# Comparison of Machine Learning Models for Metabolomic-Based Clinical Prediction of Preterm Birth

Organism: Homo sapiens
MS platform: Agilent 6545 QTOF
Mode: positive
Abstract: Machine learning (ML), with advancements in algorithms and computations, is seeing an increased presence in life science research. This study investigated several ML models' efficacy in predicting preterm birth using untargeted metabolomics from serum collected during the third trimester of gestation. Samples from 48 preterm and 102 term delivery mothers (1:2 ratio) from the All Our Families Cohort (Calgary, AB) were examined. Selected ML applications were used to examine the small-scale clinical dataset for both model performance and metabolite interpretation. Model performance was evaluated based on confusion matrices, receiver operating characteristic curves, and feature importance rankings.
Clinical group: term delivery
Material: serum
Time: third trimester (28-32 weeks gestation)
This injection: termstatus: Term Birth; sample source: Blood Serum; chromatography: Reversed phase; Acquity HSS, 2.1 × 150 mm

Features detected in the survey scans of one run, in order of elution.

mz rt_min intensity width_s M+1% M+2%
367.182 3.37 2.2e3 9 17 -
225.109 3.37 2.1e3 5 - -
184.097 3.37 1.8e3 4 - -
425.188 3.37 1.8e3 3 20 -
211.144 3.37 1.7e3 4 - -
171.099 3.37 1.7e3 3 - -
202.107 3.37 1.4e3 4 - -
202.047 3.37 9.4e2 4 - -
521.333 3.37 8.0e2 4 - -
215.089 3.38 4.5e3 3 9 -
294.143 3.38 6.1e2 3 - -
395.178 3.39 1.1e3 5 - -
437.311 3.39 6.1e2 3 - -
321.141 3.39 2.5e3 3 16 -
249.157 3.39 6.8e2 3 - -
255.120 3.39 6.6e2 6 - -
120.081 3.40 1.4e3 4 - -
299.159 3.40 1.1e3 3 - -
102.092 3.40 8.5e2 3 - -
316.162 3.40 6.0e2 6 - -
139.086 3.40 6.0e2 3 - -
178.084 3.40 3.1e3 6 11 -
225.121 3.40 2.9e3 3 - -
267.169 3.40 1.0e3 3 - -
233.090 3.40 5.6e2 3 - -
187.088 3.41 3.2e3 2 - -
239.147 3.41 1.8e3 3 - -
323.100 3.41 6.1e2 4 - -
293.147 3.41 4.5e3 5 20 -
223.144 3.41 2.6e3 4 - -
139.051 3.41 1.1e3 3 - -
130.028 3.41 5.6e2 5 - -
135.101 3.42 3.8e3 3 - -
219.053 3.42 1.5e3 4 - -
104.518 3.42 8.9e2 5 - -
87.028 3.42 8.7e2 3 - -
133.051 3.42 6.5e2 4 - -
166.084 3.42 4.2e3 4 9 -
173.018 3.42 3.0e3 4 - -
228.093 3.42 9.3e2 3 - -
259.048 3.42 7.5e2 4 - -
111.044 3.43 3.7e3 3 - -
205.044 3.43 1.1e3 4 - -
73.065 3.43 6.9e2 3 - -
208.028 3.43 6.0e2 3 - -
548.378 3.43 6.0e2 9 - -
167.001 3.43 3.0e3 4 - -
569.291 3.43 1.4e3 4 30 -
144.102 3.43 1.2e3 3 - -
241.154 3.43 8.9e2 5 - -
346.173 3.43 7.4e2 6 - -
151.036 3.43 7.0e2 10 - -
285.149 3.43 6.5e2 3 - -
117.102 3.44 2.3e3 3 - -
180.064 3.44 8.4e2 6 - -
693.365 3.45 1.1e3 3 37 -
299.109 3.45 6.2e2 3 - -
441.331 3.45 3.8e3 3 23 -
267.133 3.45 3.1e3 5 14 -
478.251 3.45 2.9e3 5 22 -
542.293 3.45 2.9e3 3 - -
203.054 3.45 6.5e2 7 - -
249.061 3.46 2.2e3 4 - -
239.140 3.46 1.1e3 3 - -
409.187 3.46 3.7e3 2 21 -
275.109 3.46 3.4e3 4 - -
130.065 3.46 2.7e3 4 - -
379.183 3.46 2.7e3 4 24 -
117.057 3.46 1.2e3 4 - -
91.054 3.46 9.3e2 3 - -
276.118 3.46 7.6e2 4 - -
406.194 3.46 6.3e2 3 - -
390.199 3.47 4.5e3 4 17 -
209.078 3.47 4.1e3 4 11 -
394.232 3.47 3.3e3 8 20 -
143.072 3.47 2.5e3 4 - -
302.147 3.47 1.6e3 3 - -
142.065 3.47 1.6e3 4 - -
270.094 3.47 1.3e3 3 - -
289.049 3.47 1.1e3 4 - -
115.054 3.47 8.5e2 4 - -
447.132 3.47 7.3e2 3 - -
635.324 3.47 7.2e2 3 - -
160.076 3.47 1.3e3 4 - -
256.115 3.47 1.1e3 5 - -
243.045 3.47 7.1e2 3 - -
420.209 3.47 6.6e2 4 - -
431.225 3.48 2.1e3 3 - -
217.068 3.48 1.0e3 4 - -
335.090 3.48 7.4e2 4 - -
122.026 3.48 6.3e2 3 - -
301.125 3.48 3.6e3 5 12 -
515.282 3.48 1.5e3 3 32 -
306.039 3.48 6.3e2 5 - -
237.109 3.49 1.1e3 4 - -
235.105 3.49 9.3e2 4 - -
464.235 3.50 1.6e3 6 22 -
297.093 3.50 6.7e2 6 - -
269.099 3.50 1.2e3 13 - -
200.091 3.50 1.1e3 7 - -
289.125 3.51 2.2e3 4 - -
172.052 3.51 1.7e3 3 - -
373.191 3.51 9.3e2 16 - -
299.113 3.51 8.2e2 4 - -
174.050 3.51 6.2e2 3 - -
185.115 3.52 2.8e3 3 13 -
321.150 3.52 8.0e2 6 - -
193.084 3.52 3.3e3 4 - -
240.122 3.52 1.1e3 5 - -
233.063 3.53 4.4e3 3 7 -
236.128 3.53 3.2e3 3 19 -
115.076 3.53 1.3e3 4 - -
102.091 3.53 1.2e3 4 - -
445.241 3.53 3.9e3 3 17 -
237.159 3.53 3.5e3 4 17 -
173.108 3.53 1.1e3 3 - -
397.304 3.53 1.1e3 3 - -
177.050 3.53 7.7e2 4 - -
258.108 3.53 6.0e2 5 - -
189.123 3.54 1.8e3 3 - -
167.067 3.54 1.3e3 5 - -
602.312 3.54 8.0e2 3 - -
255.084 3.54 5.7e2 10 - -
231.170 3.55 4.2e3 3 17 -
506.246 3.55 3.8e3 8 24 -
253.154 3.55 8.6e2 5 - -
388.183 3.55 5.7e2 4 - -
337.172 3.55 1.5e3 6 - -
575.303 3.55 6.2e2 5 - -
286.125 3.55 5.7e2 3 - -
432.209 3.56 4.0e3 6 21 -
271.115 3.56 2.8e3 4 14 -
56.964 3.56 6.9e2 4 - -
189.013 3.56 6.0e2 5 - -
404.214 3.56 2.9e3 7 - -
95.049 3.56 9.4e2 4 - -
261.064 3.57 4.2e3 4 10 -
210.044 3.57 2.2e3 4 - -
96.520 3.57 2.1e3 4 - -
215.076 3.57 1.3e3 2 - -
321.061 3.57 1.3e3 3 - -
215.023 3.57 1.1e3 4 - -
238.106 3.57 9.6e2 12 - -
260.011 3.57 8.3e2 3 - -
138.091 3.57 7.7e2 4 - -
473.106 3.57 7.3e2 2 - -
391.127 3.57 7.2e2 3 - -
237.004 3.57 7.1e2 4 - -
325.125 3.57 6.6e2 4 - -
457.140 3.57 6.4e2 3 - -
226.015 3.57 2.3e3 4 - -
448.240 3.57 1.4e3 9 - -
479.122 3.57 1.4e3 3 19 -
97.991 3.57 1.0e3 5 - -
193.045 3.57 1.0e3 4 - -
106.027 3.57 8.0e2 4 - -
291.133 3.57 6.6e2 6 - -
412.055 3.57 6.1e2 3 - -
196.066 3.57 5.8e2 3 - -
187.096 3.58 1.9e3 4 - -
379.133 3.58 1.5e3 3 18 -
582.298 3.58 1.0e3 3 - -
285.119 3.58 9.7e2 3 - -
85.012 3.58 8.1e2 5 - -
195.149 3.58 1.1e3 3 - -
273.157 3.58 8.3e2 3 - -
114.063 3.58 6.0e2 4 - -
542.293 3.59 3.6e3 3 - -
319.161 3.59 3.1e3 11 - -
103.590 3.59 2.6e3 3 - -
148.112 3.59 1.6e3 4 - -
165.138 3.59 1.4e3 3 - -
56.049 3.59 1.1e3 4 - -
184.169 3.60 2.8e3 4 12 -
545.293 3.60 2.7e3 6 25 -
410.227 3.60 1.7e3 6 27 -
126.593 3.60 9.1e2 3 - -
418.227 3.60 3.1e3 9 21 -
245.099 3.60 2.5e3 7 - -
200.128 3.60 1.6e3 4 - -
168.100 3.60 1.3e3 6 - -
128.107 3.60 1.2e3 3 - -
154.084 3.61 4.0e3 3 9 -
225.073 3.61 2.7e3 4 13 -
132.102 3.61 2.5e3 4 - -
543.282 3.61 1.5e3 6 25 -
617.314 3.61 1.3e3 12 38 -
158.118 3.61 1.8e3 4 - -
199.057 3.61 1.3e3 7 - -
214.087 3.61 7.0e2 3 - -
211.058 3.61 6.8e2 3 - -
693.366 3.61 5.8e2 9 - -
216.055 3.61 5.6e2 3 - -
219.110 3.62 4.0e3 3 12 -
221.078 3.62 3.3e3 6 - -
180.100 3.62 1.4e3 4 - -
194.079 3.62 7.9e2 7 - -
106.041 3.62 6.8e2 6 - -
259.151 3.62 1.9e3 3 - -
182.081 3.62 1.9e3 5 - -
345.151 3.62 5.9e2 6 - -
174.091 3.63 7.8e2 3 - -
216.122 3.63 6.6e2 4 - -
374.204 3.63 6.6e2 3 - -
316.210 3.63 6.4e2 3 - -
515.282 3.63 6.0e2 3 - -
189.123 3.63 2.9e3 3 - -
275.136 3.63 1.4e3 9 - -
175.084 3.63 5.9e2 4 - -
215.089 3.64 2.7e3 3 - -
556.308 3.64 5.9e2 3 - -
467.175 3.64 1.4e3 4 25 -
437.224 3.64 1.0e3 3 - -
263.080 3.64 5.7e2 11 - -
413.214 3.66 2.0e3 5 25 -
249.157 3.66 3.5e3 3 16 -
97.036 3.66 3.1e3 4 - -
161.058 3.66 7.1e2 4 - -
227.175 3.67 2.2e3 3 - -
171.099 3.67 2.1e3 3 - -
198.044 3.67 1.8e3 3 - -
117.549 3.67 1.3e3 3 - -
198.083 3.67 1.1e3 3 - -
234.110 3.68 2.8e3 3 14 -
303.141 3.68 2.3e3 9 - -
197.128 3.68 8.5e2 3 - -
185.105 3.68 8.1e2 4 - -
219.084 3.68 7.9e2 3 - -
253.104 3.69 1.5e3 4 - -
172.097 3.69 7.2e2 3 - -
531.313 3.69 7.1e2 3 - -
255.170 3.69 4.6e3 3 - -
272.185 3.69 1.4e3 3 - -
184.097 3.69 1.3e3 4 - -
344.157 3.70 1.4e3 3 - -
238.105 3.70 1.1e3 8 - -
158.096 3.70 8.2e2 5 - -
223.142 3.71 1.7e3 3 - -
265.190 3.71 6.1e2 3 - -
161.064 3.71 9.7e2 3 - -
112.076 3.71 6.5e2 5 - -
136.047 3.72 2.0e3 4 - -
90.976 3.72 6.3e2 15 - -
265.154 3.72 6.2e2 5 - -
180.578 3.72 4.5e3 3 - -
110.536 3.72 2.4e3 4 - -
130.030 3.72 1.7e3 4 - -
259.114 3.72 9.3e2 3 - -
131.551 3.72 8.2e2 4 - -
151.059 3.72 7.1e2 2 - -
90.023 3.72 6.9e2 4 - -
297.093 3.72 5.8e2 6 - -
300.147 3.72 5.6e2 1 - -
81.018 3.73 3.4e3 4 - -
160.064 3.73 3.3e3 3 17 -
230.106 3.73 2.9e3 2 27 -
206.088 3.73 2.1e3 3 21 -
102.032 3.73 1.9e3 4 - -
127.041 3.73 1.2e3 4 - -
242.033 3.73 1.1e3 4 - -
122.545 3.73 7.4e2 4 - -
365.125 3.73 6.5e2 2 - -
103.527 3.73 5.6e2 3 - -
151.075 3.73 1.5e3 3 - -
99.080 3.73 1.1e3 4 - -
142.555 3.73 8.7e2 4 - -
105.069 3.73 8.2e2 3 - -
383.136 3.73 7.9e2 2 - -
109.517 3.73 7.7e2 4 - -
317.089 3.73 7.0e2 4 - -
249.070 3.74 2.7e3 3 14 -
114.055 3.74 1.2e3 4 - -
205.106 3.74 1.1e3 5 - -
243.054 3.74 1.1e3 4 - -
335.157 3.74 9.7e2 4 - -
192.072 3.74 9.5e2 3 - -
271.052 3.74 7.4e2 3 - -
169.086 3.74 2.8e3 3 - -
187.096 3.74 1.4e3 6 - -
133.539 3.74 1.1e3 7 - -
193.094 3.74 8.9e2 4 - -
142.544 3.74 7.1e2 6 - -
653.361 3.75 1.2e3 3 43 -
365.176 3.75 1.0e3 6 - -
273.129 3.75 6.0e2 11 - -
335.100 3.75 5.8e2 5 - -
207.063 3.76 1.3e3 12 - -
249.156 3.76 1.1e3 3 - -
252.133 3.76 5.7e2 3 - -
159.112 3.77 2.9e3 4 - -
352.221 3.77 7.7e2 3 - -
499.251 3.77 6.1e2 2 - -
206.116 3.77 5.6e2 5 - -
330.178 3.77 2.3e3 4 16 -
245.099 3.77 2.2e3 4 - -
303.139 3.77 6.4e2 3 - -
319.135 3.78 2.7e3 3 15 -
140.107 3.78 2.3e3 3 - -
185.079 3.78 2.1e3 4 - -
226.112 3.78 1.4e3 12 - -
283.165 3.78 1.3e3 4 - -
155.107 3.78 1.2e3 3 - -
239.138 3.78 1.1e3 7 - -
237.109 3.79 1.8e3 3 - -
321.048 3.79 5.9e2 2 - -
190.084 3.79 4.1e3 3 9 -
125.107 3.80 1.6e3 4 - -
168.100 3.80 1.3e3 4 - -
388.183 3.80 1.1e3 5 - -
236.090 3.80 7.6e2 5 - -
171.113 3.80 4.1e3 4 9 6
617.313 3.80 8.7e2 7 35 -
804.434 3.80 6.3e2 2 - -
197.078 3.81 3.0e3 8 - -
144.102 3.81 2.5e3 4 - -
344.157 3.81 9.4e2 3 - -
283.114 3.81 9.1e2 5 - -
221.078 3.82 3.1e3 4 14 -
193.084 3.82 2.2e3 5 - -
432.209 3.82 8.6e2 3 - -
556.308 3.82 7.1e2 7 - -
472.218 3.82 6.3e2 3 51 -
167.068 3.82 6.0e2 4 - -
464.235 3.82 1.5e3 3 48 -
174.058 3.82 1.1e3 3 - -
475.226 3.82 7.9e2 3 - -
156.102 3.82 6.8e2 4 - -
315.147 3.83 1.9e3 3 42 -
139.075 3.83 7.0e2 5 - -
123.116 3.83 6.6e2 7 - -
197.128 3.83 5.8e2 4 - -
243.120 3.83 3.4e3 6 11 -
483.256 3.83 2.5e3 15 27 -
158.154 3.83 1.8e3 3 - -
182.034 3.83 1.8e3 4 - -
295.130 3.83 1.0e3 4 - -
272.122 3.83 8.8e2 6 - -
501.267 3.83 7.9e2 7 - -
177.052 3.83 6.5e2 6 - -
169.133 3.84 1.4e3 3 - -
111.080 3.84 1.2e3 6 - -
184.032 3.84 5.7e2 3 - -
246.169 3.84 3.3e3 3 - -
505.300 3.84 1.7e3 12 - -
160.052 3.84 1.4e3 4 - -
240.120 3.84 8.6e2 3 - -
291.131 3.84 8.2e2 4 - -
146.058 3.84 7.9e2 9 - -
290.158 3.84 7.1e2 3 - -
490.250 3.85 1.0e3 3 - -
361.172 3.85 8.8e2 3 - -
243.083 3.85 7.4e2 6 - -
294.132 3.85 2.7e3 5 - -
215.089 3.87 1.5e3 3 - -
168.019 3.87 5.9e2 3 - -
307.127 3.87 8.4e2 7 - -
295.078 3.87 8.2e2 3 - -
524.282 3.87 7.2e2 3 - -
484.261 3.87 6.1e2 11 - -
195.099 3.88 4.1e3 4 - -
171.065 3.88 1.7e3 5 - -
215.028 3.88 6.5e2 4 - -
214.087 3.88 5.7e2 3 - -
375.057 3.88 5.7e2 3 - -
224.163 3.89 1.5e3 4 - -
250.084 3.89 8.3e2 5 - -
195.062 3.89 6.7e2 9 - -
256.024 3.89 5.6e2 4 - -
242.175 3.89 3.9e3 4 17 -
138.091 3.89 2.2e3 4 - -
302.084 3.89 6.5e2 4 - -
299.145 3.90 1.5e3 5 - -
196.096 3.90 1.1e3 4 - -
134.547 3.90 6.3e2 8 - -
104.536 3.90 6.8e2 3 - -
191.044 3.90 6.7e2 4 - -
152.107 3.90 6.2e2 6 - -
233.126 3.91 2.9e3 5 - -
330.178 3.91 1.7e3 4 16 -
258.206 3.91 6.2e2 4 - -
240.158 3.92 5.6e2 5 - -
208.094 3.92 1.9e3 3 - -
179.128 3.92 6.7e2 3 - -
144.102 3.93 3.9e3 4 8 -
125.107 3.93 1.9e3 3 - -
88.039 3.93 1.4e3 4 - -
191.029 3.93 8.9e2 4 - -
521.295 3.93 8.2e2 9 36 -
214.007 3.93 3.1e3 4 - -
147.041 3.93 2.5e3 3 - -
295.132 3.93 1.3e3 4 - -
338.192 3.93 1.2e3 4 - -
125.541 3.93 1.1e3 6 - -
490.251 3.93 9.3e2 5 - -
289.125 3.94 2.9e3 4 - -
445.229 3.94 2.1e3 5 - -
172.097 3.94 5.7e2 5 - -
650.311 3.94 5.6e2 3 - -
123.081 3.94 3.1e3 4 - -
194.117 3.94 2.0e3 4 - -
